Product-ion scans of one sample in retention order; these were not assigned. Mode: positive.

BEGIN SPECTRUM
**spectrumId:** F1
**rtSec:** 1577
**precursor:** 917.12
Ion m/z  int
337.43  100
397.91  284
398.94  117
414.79  97
472.48  103
504.27  180
527.08  403
538.95  166
542.10  284
543.28  557
544.54  121
558.30  206
574.21  355
630.32  166
706.88  148
766.86  102
768.62  106
771.16  999
772.19  110
789.70  210
842.86  269
843.90  174
END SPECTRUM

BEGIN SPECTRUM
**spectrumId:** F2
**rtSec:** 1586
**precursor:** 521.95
Ion m/z  int
170.97  32
188.47  35
287.85  31
340.86  203
343.79  28
358.74  999
365.60  27
409.62  67
427.78  20
451.09  22
486.07  28
503.09  21
503.92  23
504.67  154
END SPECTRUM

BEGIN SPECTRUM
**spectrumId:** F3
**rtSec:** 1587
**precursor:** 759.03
Ion m/z  int
266.76  83
280.91  291
282.23  60
297.28  44
298.00  234
298.64  999
299.65  184
312.58  250
325.13  57
354.84  52
357.70  98
358.50  290
359.65  76
372.48  51
414.82  182
428.77  594
429.99  50
446.05  47
460.62  103
502.82  358
503.80  57
534.54  52
END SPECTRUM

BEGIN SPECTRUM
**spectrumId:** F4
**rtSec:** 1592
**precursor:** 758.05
Ion m/z  int
238.36  92
266.96  145
280.97  151
282.51  95
296.76  29
297.72  67
298.52  999
312.52  179
325.12  44
331.51  28
342.39  55
344.52  82
354.85  96
356.37  28
357.40  45
358.46  381
372.58  93
414.80  92
428.76  296
446.04  103
460.86  29
502.84  386
END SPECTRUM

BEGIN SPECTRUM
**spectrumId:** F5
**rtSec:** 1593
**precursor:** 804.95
Ion m/z  int
238.00  54
291.11  32
384.12  72
413.08  834
414.05  999
482.12  56
504.88  92
548.21  36
552.95  54
634.14  87
647.53  25
669.15  45
699.31  42
705.35  35
715.86  33
734.43  27
741.20  25
744.41  32
767.55  162
772.12  24
787.51  25
805.33  101
END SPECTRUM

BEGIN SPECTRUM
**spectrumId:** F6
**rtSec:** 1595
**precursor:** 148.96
Ion m/z  int
72.74  135
116.63  999
120.95  34
129.98  79
134.55  321
148.73  274
END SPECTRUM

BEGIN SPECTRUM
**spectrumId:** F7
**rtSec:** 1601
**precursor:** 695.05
Ion m/z  int
351.80  227
359.39  92
377.16  314
385.08  139
436.44  230
450.71  514
471.37  188
496.82  479
524.66  97
530.82  157
541.75  169
549.04  389
597.02  187
613.41  149
622.39  411
681.51  999
695.39  47
END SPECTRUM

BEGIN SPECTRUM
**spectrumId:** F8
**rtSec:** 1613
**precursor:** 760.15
Ion m/z  int
267.05  103
280.87  196
282.18  109
283.16  74
297.62  61
298.57  999
299.63  559
300.58  252
312.65  115
313.70  60
314.64  89
357.26  82
358.51  230
359.50  147
414.84  181
415.70  62
428.86  194
429.87  323
430.79  99
502.79  323
503.80  397
504.79  209
END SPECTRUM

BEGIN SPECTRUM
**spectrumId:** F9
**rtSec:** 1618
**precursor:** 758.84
Ion m/z  int
266.79  132
280.98  259
282.46  107
284.57  55
297.17  86
298.51  999
299.67  94
312.57  236
325.27  50
326.03  50
340.69  53
344.56  109
354.92  117
357.62  40
358.55  345
372.48  96
414.80  128
428.79  612
446.57  46
460.34  55
502.82  419
503.75  130
END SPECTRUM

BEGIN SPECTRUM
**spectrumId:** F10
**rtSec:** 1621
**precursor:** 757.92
Ion m/z  int
265.07  35
266.62  114
268.62  71
281.05  170
282.81  84
284.74  35
298.62  999
312.70  109
340.89  44
354.91  197
356.25  39
357.87  52
358.65  180
372.40  61
414.88  68
428.72  206
446.32  42
502.76  180
518.56  60
613.67  89
676.70  32
677.33  34
END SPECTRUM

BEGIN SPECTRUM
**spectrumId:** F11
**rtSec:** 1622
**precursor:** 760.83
Ion m/z  int
266.85  221
268.92  96
280.97  269
281.94  97
282.82  282
298.00  200
298.66  999
299.62  621
300.55  461
311.82  157
312.72  133
356.91  134
358.56  360
359.52  103
360.37  177
416.75  160
428.82  310
429.87  131
430.83  328
502.89  138
503.77  343
504.79  788
END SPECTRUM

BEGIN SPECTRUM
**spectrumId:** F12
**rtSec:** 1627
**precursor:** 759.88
Ion m/z  int
266.92  70
268.89  90
280.92  216
281.90  68
282.80  138
283.69  68
298.52  999
299.62  383
300.47  133
312.60  262
313.48  74
343.35  71
358.51  258
359.56  176
414.80  54
415.84  86
428.82  177
429.74  283
430.67  69
502.87  307
503.74  515
504.71  70
END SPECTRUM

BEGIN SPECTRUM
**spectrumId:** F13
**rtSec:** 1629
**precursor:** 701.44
Ion m/z  int
314.86  13
409.17  130
503.10  181
505.16  9
531.22  99
555.23  399
556.08  9
572.32  31
584.89  9
586.58  13
701.30  999
END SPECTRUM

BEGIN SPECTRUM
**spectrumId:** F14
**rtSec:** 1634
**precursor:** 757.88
Ion m/z  int
238.67  49
266.90  119
280.94  227
282.46  243
296.75  75
298.54  999
312.66  188
326.89  42
327.68  77
342.24  50
344.60  369
354.80  160
357.89  140
358.67  219
372.42  72
386.72  48
414.89  265
428.69  678
460.43  104
502.83  554
534.60  42
593.52  178
END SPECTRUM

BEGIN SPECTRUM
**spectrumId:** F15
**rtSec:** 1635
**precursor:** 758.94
Ion m/z  int
238.70  36
265.10  35
266.73  103
280.97  230
282.50  134
297.91  273
298.64  999
299.56  107
312.59  186
325.02  79
344.55  85
354.79  62
357.83  35
358.52  275
372.06  55
372.73  35
414.83  154
428.82  357
429.84  113
502.76  592
503.80  111
736.60  69
END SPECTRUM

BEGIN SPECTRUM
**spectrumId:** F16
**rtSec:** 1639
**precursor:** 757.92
Ion m/z  int
254.76  44
264.99  48
266.86  51
280.95  144
282.42  139
296.76  59
298.51  999
300.48  56
312.58  199
325.16  100
344.56  58
354.89  53
355.72  53
356.66  50
358.54  396
372.55  76
386.42  41
414.75  129
428.79  272
460.78  33
502.71  271
757.64  137
END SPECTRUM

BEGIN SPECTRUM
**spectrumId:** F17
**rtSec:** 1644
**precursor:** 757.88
Ion m/z  int
264.97  30
266.85  149
268.26  30
269.00  29
280.73  67
282.54  88
284.69  52
296.66  79
297.56  56
298.51  999
312.60  256
325.10  32
340.80  37
344.34  56
354.84  85
358.36  320
372.44  76
414.74  41
428.80  338
460.54  93
502.70  275
534.61  37
END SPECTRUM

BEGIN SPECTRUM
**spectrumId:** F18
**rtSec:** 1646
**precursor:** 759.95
Ion m/z  int
238.53  82
266.95  137
280.98  358
281.96  178
282.84  154
298.00  400
298.67  999
299.64  939
300.59  150
312.63  288
313.46  141
354.84  108
358.43  368
359.56  223
360.56  96
414.89  116
415.97  123
428.75  260
429.89  272
502.81  325
503.79  871
504.89  106
END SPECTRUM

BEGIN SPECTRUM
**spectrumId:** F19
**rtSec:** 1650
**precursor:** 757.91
Ion m/z  int
238.62  56
266.81  32
268.89  103
280.92  255
282.47  85
298.55  999
312.59  107
316.24  83
330.40  44
342.29  24
344.67  122
354.80  206
358.20  145
358.82  95
370.72  39
414.68  134
428.73  95
446.24  31
502.69  231
540.19  38
644.16  26
703.22  23
END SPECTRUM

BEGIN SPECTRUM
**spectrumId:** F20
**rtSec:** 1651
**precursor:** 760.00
Ion m/z  int
266.91  119
280.90  178
282.81  89
297.02  64
297.93  51
298.66  999
299.61  584
300.59  134
312.58  170
313.76  55
354.78  53
358.57  270
359.58  154
360.47  82
372.59  84
414.84  66
428.80  220
429.80  241
430.80  72
502.72  152
503.74  517
504.91  97
END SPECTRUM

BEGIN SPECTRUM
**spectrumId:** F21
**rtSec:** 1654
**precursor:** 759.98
Ion m/z  int
264.91  46
266.85  103
280.91  166
282.02  111
282.81  88
284.56  60
298.61  999
299.61  299
300.57  115
312.62  235
313.68  138
358.41  199
359.46  210
360.45  48
414.86  50
415.80  82
428.82  239
429.78  268
430.84  60
502.75  214
503.75  593
504.78  122
END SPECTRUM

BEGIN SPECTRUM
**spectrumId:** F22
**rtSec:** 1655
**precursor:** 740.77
Ion m/z  int
244.92  473
352.70  376
469.15  269
503.54  751
547.63  519
579.00  106
593.95  199
628.05  376
628.77  91
662.95  104
697.50  589
704.34  67
708.43  516
720.90  475
723.42  999
END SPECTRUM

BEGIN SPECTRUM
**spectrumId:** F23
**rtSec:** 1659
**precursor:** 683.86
Ion m/z  int
268.94  22
284.79  57
294.87  28
298.56  45
325.20  37
340.78  42
341.79  26
354.85  165
356.59  37
358.50  808
368.91  21
372.53  197
428.81  999
460.20  93
END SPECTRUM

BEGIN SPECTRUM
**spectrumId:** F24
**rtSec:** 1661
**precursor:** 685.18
Ion m/z  int
238.47  30
284.81  47
294.75  21
298.72  45
316.74  25
325.07  35
340.84  37
342.24  34
354.91  179
355.79  28
356.96  52
357.67  38
358.56  698
359.56  220
372.56  152
373.73  82
386.44  30
428.84  999
429.85  539
444.71  25
460.35  62
461.46  46
END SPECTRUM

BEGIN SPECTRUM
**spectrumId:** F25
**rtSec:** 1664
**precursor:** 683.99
Ion m/z  int
268.94  22
284.71  52
298.64  52
325.02  31
340.88  39
342.44  29
354.85  112
356.65  54
357.69  34
358.53  752
372.65  133
386.44  34
428.08  27
428.81  999
444.67  21
460.45  49
END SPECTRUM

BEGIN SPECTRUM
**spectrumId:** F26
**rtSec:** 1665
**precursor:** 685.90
Ion m/z  int
238.47  47
284.02  33
285.68  30
298.34  43
325.08  41
327.05  34
341.01  42
354.77  87
355.75  135
358.44  342
359.51  305
360.64  96
372.57  89
373.47  74
374.18  36
387.03  47
391.58  40
428.87  655
429.85  999
430.81  278
460.57  55
461.46  48
END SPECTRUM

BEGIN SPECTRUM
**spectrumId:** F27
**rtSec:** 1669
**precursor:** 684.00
Ion m/z  int
266.96  22
268.85  36
284.67  34
298.70  73
325.14  49
340.92  61
342.26  29
354.85  175
356.61  34
358.50  764
372.59  151
390.16  24
428.09  23
428.84  999
460.44  82
END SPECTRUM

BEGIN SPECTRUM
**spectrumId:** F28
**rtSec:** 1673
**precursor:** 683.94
Ion m/z  int
238.44  38
266.82  32
268.85  22
284.56  37
298.51  70
325.15  58
340.79  27
342.30  48
354.88  135
356.40  46
357.44  21
358.49  716
372.60  124
386.43  38
428.81  999
444.88  32
460.42  76
END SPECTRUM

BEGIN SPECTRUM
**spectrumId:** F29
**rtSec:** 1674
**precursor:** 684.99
Ion m/z  int
238.58  24
284.45  40
298.51  31
340.81  30
342.13  35
354.87  130
355.78  36
357.63  67
358.59  517
359.52  74
372.56  104
373.71  34
386.55  30
428.82  999
429.79  187
444.89  22
460.34  71
END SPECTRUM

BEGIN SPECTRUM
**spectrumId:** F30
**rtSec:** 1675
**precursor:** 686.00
Ion m/z  int
284.69  92
294.86  35
325.06  44
327.13  34
342.30  65
354.80  113
355.78  117
356.94  87
357.76  57
358.60  697
359.55  523
360.61  193
372.06  38
372.67  93
373.61  139
374.54  37
428.87  656
429.85  999
430.81  274
445.67  34
460.44  78
461.59  41
END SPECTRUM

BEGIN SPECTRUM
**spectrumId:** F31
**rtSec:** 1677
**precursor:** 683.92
Ion m/z  int
267.01  27
268.92  40
284.67  59
298.77  47
325.05  44
340.89  56
342.27  38
354.86  154
356.71  45
358.51  729
372.54  112
386.20  29
428.83  999
460.52  56
END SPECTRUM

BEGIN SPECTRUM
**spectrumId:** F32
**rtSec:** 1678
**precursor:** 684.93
Ion m/z  int
268.97  26
284.74  33
298.72  41
325.11  29
340.84  32
342.46  45
354.90  118
356.72  27
357.71  43
358.51  524
359.64  49
372.59  88
428.80  999
429.80  82
444.72  24
460.66  53
END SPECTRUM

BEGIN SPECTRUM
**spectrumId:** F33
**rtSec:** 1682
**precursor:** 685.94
Ion m/z  int
268.03  45
285.72  70
298.45  69
299.26  43
326.15  40
340.77  42
341.99  73
354.86  108
355.78  156
356.76  132
357.79  124
358.61  594
359.63  441
360.61  160
372.52  100
373.58  131
428.82  720
429.86  999
430.83  338
445.72  42
460.19  72
461.47  70
END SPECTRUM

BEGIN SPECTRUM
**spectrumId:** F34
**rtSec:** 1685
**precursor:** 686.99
Ion m/z  int
268.72  49
284.68  69
300.65  52
340.82  40
342.70  40
354.85  74
355.87  77
356.91  132
358.00  136
358.62  336
359.57  241
360.49  287
361.43  52
372.50  104
373.70  76
374.52  82
428.79  360
429.89  547
430.85  999
431.80  67
461.90  46
462.60  43
END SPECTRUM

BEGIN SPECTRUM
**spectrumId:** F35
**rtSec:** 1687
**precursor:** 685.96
Ion m/z  int
224.61  34
285.65  43
298.79  68
324.95  31
340.74  29
341.99  61
354.88  77
355.84  90
357.10  45
357.82  43
358.55  397
359.54  340
360.62  84
372.59  152
373.72  85
374.57  43
428.83  620
429.86  999
430.83  215
445.81  34
460.58  52
461.55  42
END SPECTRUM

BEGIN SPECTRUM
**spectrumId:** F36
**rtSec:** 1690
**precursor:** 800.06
Ion m/z  int
309.83  673
332.14  270
469.14  130
506.40  273
571.50  222
723.71  268
728.16  738
761.51  999
END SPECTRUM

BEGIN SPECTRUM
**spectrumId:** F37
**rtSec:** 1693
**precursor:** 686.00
Ion m/z  int
268.90  33
284.59  42
285.71  36
298.68  38
340.77  40
341.98  32
354.84  179
355.87  131
356.96  50
357.76  49
358.56  641
359.50  508
360.55  167
370.58  41
372.60  99
373.65  131
374.52  35
428.88  657
429.85  999
430.79  391
445.87  49
460.54  72
END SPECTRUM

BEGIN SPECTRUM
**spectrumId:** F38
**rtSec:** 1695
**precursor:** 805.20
Ion m/z  int
237.32  22
301.21  33
310.40  27
322.65  22
332.33  35
412.99  828
414.11  999
432.49  39
444.96  20
491.33  43
565.02  26
623.30  21
624.45  73
628.70  116
669.40  40
717.35  23
719.87  22
728.67  34
759.56  40
796.44  24
805.38  37
END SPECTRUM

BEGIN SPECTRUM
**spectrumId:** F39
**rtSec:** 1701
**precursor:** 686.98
Ion m/z  int
269.02  56
284.77  56
298.28  64
327.01  30
340.82  39
342.68  80
354.79  116
356.86  126
358.51  446
359.43  128
360.45  395
361.45  126
372.37  61
373.70  38
388.19  30
428.84  327
429.93  349
430.84  999
431.90  138
460.41  43
461.51  29
462.32  43
END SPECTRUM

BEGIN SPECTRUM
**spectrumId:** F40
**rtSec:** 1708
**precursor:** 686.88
Ion m/z  int
284.55  51
286.58  45
300.39  39
327.03  79
340.96  49
342.82  65
344.37  34
355.97  41
356.87  182
358.50  331
359.50  453
360.48  542
361.43  31
372.64  29
374.30  38
386.10  30
428.84  373
429.85  353
430.83  999
431.75  103
446.34  34
464.05  31
END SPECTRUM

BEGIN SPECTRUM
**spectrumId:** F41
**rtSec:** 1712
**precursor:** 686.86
Ion m/z  int
268.94  81
284.69  71
286.73  49
297.50  37
325.15  64
327.13  36
342.39  59
343.89  114
354.72  106
355.83  42
356.91  80
358.55  330
359.60  327
360.57  445
361.52  65
372.71  43
428.77  579
429.80  382
430.86  999
431.80  77
446.80  47
490.71  44
END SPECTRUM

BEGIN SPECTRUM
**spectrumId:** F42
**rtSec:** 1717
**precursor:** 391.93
Ion m/z  int
112.69  38
149.01  999
166.72  520
260.39  205
278.75  747
279.73  30
END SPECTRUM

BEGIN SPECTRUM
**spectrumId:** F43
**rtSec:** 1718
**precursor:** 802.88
Ion m/z  int
308.82  214
472.02  455
506.62  50
535.06  146
626.12  105
690.18  117
729.16  168
740.63  194
767.14  32
769.75  999
803.18  68
END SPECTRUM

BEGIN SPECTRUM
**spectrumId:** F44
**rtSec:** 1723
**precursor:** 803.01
Ion m/z  int
413.01  107
489.80  91
654.14  37
729.14  170
769.76  999
770.65  177
END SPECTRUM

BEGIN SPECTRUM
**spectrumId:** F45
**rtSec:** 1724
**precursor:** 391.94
Ion m/z  int
148.99  999
166.72  515
260.09  132
260.76  49
278.71  781
END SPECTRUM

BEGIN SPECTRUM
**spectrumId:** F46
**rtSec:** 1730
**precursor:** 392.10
Ion m/z  int
112.88  26
148.98  999
149.96  40
166.70  462
167.86  21
259.24  42
260.47  262
278.09  86
278.80  777
END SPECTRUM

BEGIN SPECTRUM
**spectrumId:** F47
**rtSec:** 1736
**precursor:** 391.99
Ion m/z  int
112.67  22
148.98  999
166.74  551
260.46  201
278.70  650
279.67  36
355.54  21
END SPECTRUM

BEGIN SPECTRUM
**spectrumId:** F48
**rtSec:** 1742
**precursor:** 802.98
Ion m/z  int
298.47  198
518.73  692
631.25  51
742.41  74
770.57  999
785.23  311
END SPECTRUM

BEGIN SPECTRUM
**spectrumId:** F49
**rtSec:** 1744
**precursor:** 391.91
Ion m/z  int
112.60  41
148.97  999
149.99  25
166.14  35
166.75  515
260.47  253
277.99  48
278.74  742
END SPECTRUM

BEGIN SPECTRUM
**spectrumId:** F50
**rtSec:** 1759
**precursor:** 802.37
Ion m/z  int
468.65  197
503.57  97
655.41  58
740.76  80
766.26  64
768.98  38
769.80  999
778.47  37
792.54  26
END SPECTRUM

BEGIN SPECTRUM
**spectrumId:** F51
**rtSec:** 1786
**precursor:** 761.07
Ion m/z  int
269.83  116
282.17  369
282.92  145
298.49  999
299.31  225
299.94  237
300.54  682
325.29  167
356.69  126
358.54  218
360.03  430
360.70  109
414.81  155
416.76  185
428.75  233
430.16  325
430.87  320
431.79  107
502.73  597
503.66  212
504.73  449
505.90  248
END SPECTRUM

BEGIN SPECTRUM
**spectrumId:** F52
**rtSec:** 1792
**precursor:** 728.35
Ion m/z  int
428.80  48
460.29  179
488.92  177
508.86  199
536.71  353
666.65  53
695.03  120
695.71  999
END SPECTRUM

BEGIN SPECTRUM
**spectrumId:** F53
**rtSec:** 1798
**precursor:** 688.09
Ion m/z  int
206.00  115
240.60  118
280.83  172
313.56  82
327.92  140
344.50  81
354.75  87
355.88  190
358.71  515
359.46  271
360.50  513
361.39  343
362.51  77
375.42  120
428.91  699
429.84  280
430.68  531
431.96  999
432.84  288
592.72  73
642.76  62
670.06  70
END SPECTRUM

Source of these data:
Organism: Pseudomonas aeruginosa
Acquired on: LCQ Advantage
Study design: Pseudomonas aeruginosa PA14 was grown with or without the bile acid taurolithocholic acid (TLCA) to see how it alters specialized metabolism. Extracts were separated into fractions A-G and analysed by tandem MS, with media-only and media plus TLCA controls.
Run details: strain: PA14; treatment: taurolithocholic acid (TLCA)
Project: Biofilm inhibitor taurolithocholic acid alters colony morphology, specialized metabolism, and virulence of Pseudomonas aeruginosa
